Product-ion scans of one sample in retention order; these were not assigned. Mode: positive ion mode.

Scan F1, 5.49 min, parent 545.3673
strong (>30%): 545.364
medium (5-30%): 298.346 542.565 175.152 331.214 293.958 351.069 431.843 503.150 136.921 192.082 259.207 538.983 503.317 100.114 251.011 145.018 219.012

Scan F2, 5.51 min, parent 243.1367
strong (>30%): 243.136
medium (5-30%): 219.119 210.150 120.881 135.116 231.053
weak (<5%): 74.933 82.071 105.068 185.040 98.988 193.010 161.054 147.113 201.180 222.044 198.102

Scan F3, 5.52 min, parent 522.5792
strong (>30%): 270.315 298.347 271.320 258.018
medium (5-30%): 104.965 202.099 209.017 449.027 508.293 237.122 274.002 250.043 519.326 123.115 359.866 241.025 424.179 244.117

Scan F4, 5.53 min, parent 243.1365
strong (>30%): 243.136
medium (5-30%): 210.133 162.097 170.977 206.095
weak (<5%): 117.001 125.982 233.101 241.115 213.081 120.022

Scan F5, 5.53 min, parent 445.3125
strong (>30%): 445.312
medium (5-30%): 162.951 106.066 243.171 431.512 99.119 88.037 359.211 443.280 99.987 385.168 412.760 97.981 139.120 271.127 277.071 325.235 251.998

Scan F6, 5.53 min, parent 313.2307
strong (>30%): 313.235 149.058
medium (5-30%): 105.033 273.859 278.224 84.079 125.056 152.976 140.104 199.074 293.212 257.125 295.224 296.298 179.134

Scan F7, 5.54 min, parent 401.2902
strong (>30%): 401.287
medium (5-30%): 399.311 240.239 295.080 399.055
weak (<5%): 389.007 121.974 362.272 355.158 368.725 234.030 350.313 121.095 127.037 179.080 133.966 87.047 95.089

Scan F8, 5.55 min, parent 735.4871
strong (>30%): 735.488
medium (5-30%): 184.076 196.947 578.528 732.553 651.367 679.978 728.418 683.444 715.163 341.207 353.036 383.189 121.102 638.043 360.249 437.225 709.663

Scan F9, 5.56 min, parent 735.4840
strong (>30%): 735.491
medium (5-30%): 184.072 267.090 341.004 688.928 506.156 472.966 437.184 266.067 417.121
weak (<5%): 239.180 456.048 733.715 305.031 357.863 524.472 115.073 247.031

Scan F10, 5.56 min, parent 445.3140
strong (>30%): 445.317
medium (5-30%): 149.024 419.201 404.297 326.125 83.084 270.952 391.211 244.058 271.222 359.176 326.908 160.041 236.034 285.185 443.353 418.978 292.240

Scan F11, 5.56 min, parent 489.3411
strong (>30%): 489.341
medium (5-30%): 419.174 437.195 383.143 442.541 468.205 487.298 478.216 111.112 180.096 442.208 410.041 85.025 142.031 183.029 277.010 281.109 305.196

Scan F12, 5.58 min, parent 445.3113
strong (>30%): 445.318
medium (5-30%): 443.330 310.118 437.176 127.038 404.065 386.136 405.031 279.223 397.302 415.996 426.245 443.796 149.025 323.218 359.238 413.316 417.249

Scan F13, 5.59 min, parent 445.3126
strong (>30%): 445.317
medium (5-30%): 437.188 424.190 117.991 292.278 403.075 360.263 149.010 216.991 387.152 245.123 181.062 339.191 359.253 293.210 261.185 309.199 315.113

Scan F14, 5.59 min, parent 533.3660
strong (>30%): 533.365
medium (5-30%): 460.516 299.135 502.535 435.116 83.087 374.985 237.147 350.137 401.002 426.026 451.053 471.208 434.044 437.187 139.109 449.006 470.980

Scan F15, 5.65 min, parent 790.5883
strong (>30%): 790.585 184.072 354.901 116.000 349.252 495.751
medium (5-30%): 773.566 566.849 745.037 132.081 175.129 770.013 238.019 292.924 635.017 683.019 291.226 506.868

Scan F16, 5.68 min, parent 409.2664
strong (>30%): 359.243 406.752 353.282 306.903 350.993 381.743 341.235 118.049 373.277 154.931 289.132 407.220 81.030 325.164 335.195 346.308 109.103 149.023

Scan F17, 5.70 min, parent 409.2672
strong (>30%): 409.273
medium (5-30%): 252.941 376.092 233.060 400.184 357.028 347.046 164.040 221.190 81.021 310.152 406.775 317.085 322.240 207.067 348.670 327.174 385.128

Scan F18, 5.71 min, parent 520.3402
strong (>30%): 184.073 520.346
medium (5-30%): 298.350 104.098 395.185 198.993 499.334 313.188 445.200 111.080 250.315 426.135 472.189 490.387 224.940 291.048 419.272 456.989

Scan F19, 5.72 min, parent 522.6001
strong (>30%): 522.599
medium (5-30%): 184.073
weak (<5%): 185.081 520.347 298.349 341.311 174.950 270.313 219.151 483.297 520.249 439.033 440.412 181.024 476.515 490.220 519.385 520.430

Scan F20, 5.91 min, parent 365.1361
strong (>30%): 365.138
medium (5-30%): 149.022 211.150 133.097 145.104 342.224 90.978 332.728 326.257 257.043 329.039 105.981 162.022 184.077 359.251 289.207 150.026 219.082

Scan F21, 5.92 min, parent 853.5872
strong (>30%): 853.589
weak (<5%): 710.061 184.073 438.741 637.079 733.574 506.351 753.809 796.551 847.186 388.283 849.635 602.264 390.256 691.696 844.987 708.372 839.490

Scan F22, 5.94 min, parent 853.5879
strong (>30%): 853.589
weak (<5%): 667.878 421.233 455.294 184.076 272.008 125.005 850.593 353.207 545.381 807.000 159.021 835.337 285.138 730.460 197.119 365.247 503.150

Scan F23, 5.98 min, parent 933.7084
strong (>30%): 635.457 355.217 636.462 337.208
medium (5-30%): 338.210 373.235 356.226 343.221 355.182 225.072 357.230 171.058 637.244 691.414 261.113
weak (<5%): 203.840 319.197 637.471

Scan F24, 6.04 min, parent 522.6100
strong (>30%): 520.346 270.318 184.075 299.352 124.999 298.351
medium (5-30%): 341.313 261.270 131.008 462.102 520.861 104.107 372.990 189.074 490.010 170.921 477.484 502.350

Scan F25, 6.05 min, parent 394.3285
strong (>30%): 394.332
medium (5-30%): 392.314 197.015 210.061 159.063 248.225 173.134 109.031 354.038 392.720
weak (<5%): 350.347 297.031 387.105 372.907 141.038 147.083 240.978 263.127

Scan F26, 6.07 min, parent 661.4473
strong (>30%): 661.447
medium (5-30%): 331.021 301.146 493.321 530.071 328.884 658.409 290.159 249.257 383.249 659.370 151.001 192.968 336.868 611.259 439.125 507.251 641.080

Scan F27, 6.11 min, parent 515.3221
strong (>30%): 515.322 459.252 104.107
medium (5-30%): 448.232 478.337 440.529 146.982 242.292 460.258 313.273 353.260 297.177 105.108 314.280 451.197 276.890 236.018 237.952

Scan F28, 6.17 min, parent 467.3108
strong (>30%): 467.307
medium (5-30%): 465.312 328.291 240.892 464.786 79.026 136.934 327.204 296.314 117.094 311.115 433.190
weak (<5%): 415.988 119.088 312.322 396.652 393.299 464.338

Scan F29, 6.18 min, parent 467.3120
strong (>30%): 467.310
medium (5-30%): 316.314 464.209 465.301 123.116 213.095 450.219 339.711 287.195 464.306 111.090 212.866 327.289 158.966 209.009 328.294 215.094 444.009

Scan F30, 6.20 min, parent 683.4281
strong (>30%): 683.436
medium (5-30%): 359.309 467.143 295.286 371.226 385.238 364.252 523.054 597.325 171.073 198.230 252.984 307.128 507.350 351.084 486.293 386.243 648.544

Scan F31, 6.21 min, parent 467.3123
strong (>30%): 467.313
medium (5-30%): 464.298 327.292 423.370 359.237 439.125 393.035 357.284 93.063 214.127 131.062 188.017 252.976 449.008 465.331 377.148 139.113 159.005

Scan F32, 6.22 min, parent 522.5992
strong (>30%): 522.602
medium (5-30%): 184.076 298.348
weak (<5%): 270.319 104.106 460.238 86.094 341.298 520.359 477.025 459.241 354.303 352.127 128.072 314.275 176.995 482.231 246.126

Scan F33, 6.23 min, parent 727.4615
strong (>30%): 727.459
medium (5-30%): 641.355
weak (<5%): 725.433 304.677 282.189 259.969 407.376 288.146 544.330 641.084 653.952 706.477 573.009 127.019 463.250 622.691 249.214 492.688

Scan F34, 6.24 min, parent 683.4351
strong (>30%): 683.436
weak (<5%): 597.323 169.085 569.140 259.114 337.108 597.367 132.089 312.290 385.238 435.229 243.150 681.559 359.237 623.964 647.268 369.274 186.085

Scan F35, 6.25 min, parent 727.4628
strong (>30%): 727.464
medium (5-30%): 686.525 711.298 162.951 231.120 383.245
weak (<5%): 271.061 359.256 602.345 485.121 367.263 449.287 725.384 299.247 345.846 415.218 384.241 419.232

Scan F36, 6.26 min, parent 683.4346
strong (>30%): 683.438
medium (5-30%): 611.342 598.328
weak (<5%): 315.027 363.190 654.105 284.275 540.521 681.336 597.315 260.040 369.273 301.050 681.129 681.467 225.038 555.618 337.111

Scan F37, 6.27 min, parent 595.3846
strong (>30%): 595.384
weak (<5%): 509.279 561.352 283.023 593.679 339.301 173.006 469.246 593.384 104.109 593.341 510.285 213.107 332.879 546.079 593.571 177.092 447.184

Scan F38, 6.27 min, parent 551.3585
strong (>30%): 551.359 298.349
medium (5-30%): 299.352 296.333

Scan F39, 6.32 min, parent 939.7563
strong (>30%): 639.488 357.232 640.492 339.221
medium (5-30%): 375.244 321.212 641.497 345.238 358.236 340.225
weak (<5%): 376.245 637.471 642.502 322.215 341.226 359.240 643.490

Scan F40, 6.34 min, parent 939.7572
strong (>30%): 639.489 357.232 339.222 640.491
medium (5-30%): 375.242 358.236 321.210 641.495 340.230 345.242
weak (<5%): 376.244 639.381 643.475 341.222 377.256 642.508 637.459 357.143

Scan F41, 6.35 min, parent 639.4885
strong (>30%): 639.485 357.233 339.221
medium (5-30%): 375.241 358.241 340.223 362.237 273.141 336.280 618.560 343.207 295.054 620.128 355.196 541.095 636.372 321.206 355.221

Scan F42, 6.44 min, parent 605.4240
strong (>30%): 605.427
medium (5-30%): 603.457 229.157 505.169 544.330 155.084 106.086 115.959 602.968 329.251 553.589 564.519 570.032 440.242 477.235 284.277 508.259 152.939

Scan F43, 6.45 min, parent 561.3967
strong (>30%): 561.399
medium (5-30%): 104.107 519.862 377.292 559.524 184.082 517.019 289.052 86.100 533.777 410.889 397.187 479.518 272.918 318.998 558.440 145.047 497.264

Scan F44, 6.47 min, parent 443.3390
strong (>30%): 443.333
medium (5-30%): 165.092 441.294 353.124 214.076 331.190 373.214 89.061 370.097 127.077 349.111 275.245 407.307 310.977 329.204 191.184 204.124 229.073

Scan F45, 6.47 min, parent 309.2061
strong (>30%): 309.204
medium (5-30%): 265.201 291.268 284.967 107.085 215.872 307.151 217.010 280.028 221.149 95.084
weak (<5%): 209.894 244.056 290.890 131.090 199.170

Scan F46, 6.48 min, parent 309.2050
strong (>30%): 309.208
medium (5-30%): 307.322 115.076 276.848 204.098 286.101 222.152 214.870 196.009 221.147 236.973 245.932 226.131 97.102 165.131 290.889
weak (<5%): 205.904 239.075

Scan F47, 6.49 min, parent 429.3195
strong (>30%): 429.320
medium (5-30%): 427.365
weak (<5%): 165.091 407.062 348.842 413.256 355.212 234.132 385.158 339.360 233.079 244.142 368.247 380.210 381.271 425.066 80.947 386.217

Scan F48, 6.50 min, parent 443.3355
strong (>30%): 443.334
medium (5-30%): 441.323 360.248 317.201 85.030 87.060 204.150 359.246 441.209 427.260
weak (<5%): 377.819 341.235 342.232 188.917 197.194 197.014 272.710 277.153

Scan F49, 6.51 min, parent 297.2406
strong (>30%): 257.248 161.133 85.101 183.133 111.115 270.940 260.164 217.126 81.070 233.907 120.004 183.158 276.823 85.026 115.053 231.138 258.029 258.256

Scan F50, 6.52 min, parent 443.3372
strong (>30%): 443.337
weak (<5%): 441.294 165.092 395.244 425.352 419.862 258.991 319.129 211.104 332.013 331.005 393.880 399.214 401.039 401.764 411.978 221.125 287.943

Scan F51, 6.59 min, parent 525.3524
strong (>30%): 522.601 523.599
medium (5-30%): 525.353 341.307 184.077 523.367
weak (<5%): 339.291 270.322 354.290 271.316 421.259 522.493 523.270 268.298 327.206 522.703 523.236 483.026

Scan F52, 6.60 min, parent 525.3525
strong (>30%): 522.597 523.604 525.353
medium (5-30%): 523.363 509.404 522.354 341.312 184.079 88.040 133.084 509.345 298.351
weak (<5%): 125.001 242.117 155.013 210.903 342.321 421.274

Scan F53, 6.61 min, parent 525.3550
strong (>30%): 522.601 525.352 523.605
medium (5-30%): 341.308 173.024 184.074 522.499 89.063 102.058
weak (<5%): 125.002 465.234 523.367 154.075 298.353 426.318 523.662 522.373 482.256

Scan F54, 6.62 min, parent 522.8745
strong (>30%): 298.345 270.317 421.267 272.329 521.364 348.367 268.305 513.831 521.328 117.090 297.337 341.298 175.170 99.054 106.019 409.054
medium (5-30%): 324.875 341.273

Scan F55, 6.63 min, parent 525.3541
strong (>30%): 522.598 525.362 523.604
medium (5-30%): 341.300 327.199 522.366 343.705 522.507 514.342 509.404 522.222 421.276 133.088 354.301 175.134 270.317 173.089
weak (<5%): 480.535

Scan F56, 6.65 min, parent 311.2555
strong (>30%): 311.257
medium (5-30%): 83.079 120.080 159.091 309.311 309.216 183.140 246.969
weak (<5%): 309.154 257.192

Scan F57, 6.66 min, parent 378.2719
strong (>30%): 378.269 195.124
medium (5-30%): 133.085 112.017 311.858 99.120 288.244 97.099 359.346 330.249 216.012 169.029 317.289 213.028 291.058 361.273 177.106 336.270

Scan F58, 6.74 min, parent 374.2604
strong (>30%): 374.262
medium (5-30%): 337.202 131.001 245.221 263.242 149.011 319.191 197.147 335.901 338.211 213.141 107.084 146.053 337.158 355.183
weak (<5%): 306.244 197.120 176.154

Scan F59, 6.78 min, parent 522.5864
strong (>30%): 184.074 341.308 270.318
medium (5-30%): 125.001 520.265 342.315 177.111 133.090 295.809 239.237 285.013 106.049 186.083 421.245 476.478 307.160 173.024 205.167

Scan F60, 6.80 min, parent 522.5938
strong (>30%): 522.599
medium (5-30%): 184.074 298.347 520.266 341.304
weak (<5%): 270.233 270.309 185.073 155.011 198.980 300.356 520.181 220.942 193.060 299.136 487.338 324.859 518.277

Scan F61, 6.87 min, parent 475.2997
strong (>30%): 419.235 363.169 251.048 306.280 307.110 420.242
medium (5-30%): 364.173 308.113 269.060 307.274 473.341 175.009 251.016 472.294 418.239 473.250 95.081 459.090

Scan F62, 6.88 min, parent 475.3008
strong (>30%): 363.170 419.239 251.049 307.106 475.300
medium (5-30%): 306.277 420.244 309.118 409.655 386.997 365.167 452.106 309.214 289.166 415.177 76.972 252.054 308.114

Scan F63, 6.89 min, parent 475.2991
strong (>30%): 363.170 251.046 475.300 307.109 419.238 306.280
medium (5-30%): 364.184 308.115 473.355 419.183 306.314 253.047 438.273 134.100 393.175 142.031 233.156 294.155

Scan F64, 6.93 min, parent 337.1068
strong (>30%): 337.105
weak (<5%): 279.261 267.090 317.183 183.106 212.167 156.018 266.156 285.980 331.207 226.892 250.860

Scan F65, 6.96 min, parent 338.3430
strong (>30%): 338.348 83.086 331.222
medium (5-30%): 312.217 125.016 80.950 179.183 312.112 121.099 157.117 239.032 282.278 314.696 336.262 82.075 223.074 159.966 184.071

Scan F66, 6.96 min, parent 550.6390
strong (>30%): 550.631
medium (5-30%): 298.348
weak (<5%): 299.352 296.337

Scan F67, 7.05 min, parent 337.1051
strong (>30%): 337.108
medium (5-30%): 140.903
weak (<5%): 125.137 99.063 295.081 279.898 335.182 335.099 211.204 296.267 248.894

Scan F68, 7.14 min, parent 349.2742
strong (>30%): 321.847 237.150 149.059 185.121 305.217 114.128 269.141

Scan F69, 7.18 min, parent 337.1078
strong (>30%): 337.105
medium (5-30%): 83.090
weak (<5%): 319.283 326.919 277.062 185.083 226.092 142.941 199.049 301.291 212.128 319.213 81.070 142.978 184.977 255.043 296.102 171.029

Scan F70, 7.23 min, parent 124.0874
strong (>30%): 124.087
weak (<5%): 107.054

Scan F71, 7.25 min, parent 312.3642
strong (>30%): 312.365 149.057
medium (5-30%): 225.040 281.109 256.154 288.037 149.040 123.105 261.872 293.121 277.100 115.003 105.031 124.082 151.072
weak (<5%): 91.058 270.158

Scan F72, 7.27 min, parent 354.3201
strong (>30%): 331.307
medium (5-30%): 354.321 135.086 313.301 131.089 117.075 83.021 323.260 272.148 295.289 331.268 349.285 95.015 311.267 332.257 285.258 314.311 332.314

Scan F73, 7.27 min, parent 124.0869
strong (>30%): 124.087
medium (5-30%): 83.056

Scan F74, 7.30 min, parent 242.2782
strong (>30%): 83.060 99.116 130.058

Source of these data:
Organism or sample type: Homo sapiens
MS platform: impact
Study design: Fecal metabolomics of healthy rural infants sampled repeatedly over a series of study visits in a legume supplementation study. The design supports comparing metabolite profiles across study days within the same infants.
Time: day 12
Extract: ethanol-water (9:1)
Clinical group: healthy
Method: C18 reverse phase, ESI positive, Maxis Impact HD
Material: feces
Dataset: Malawi Legume Study
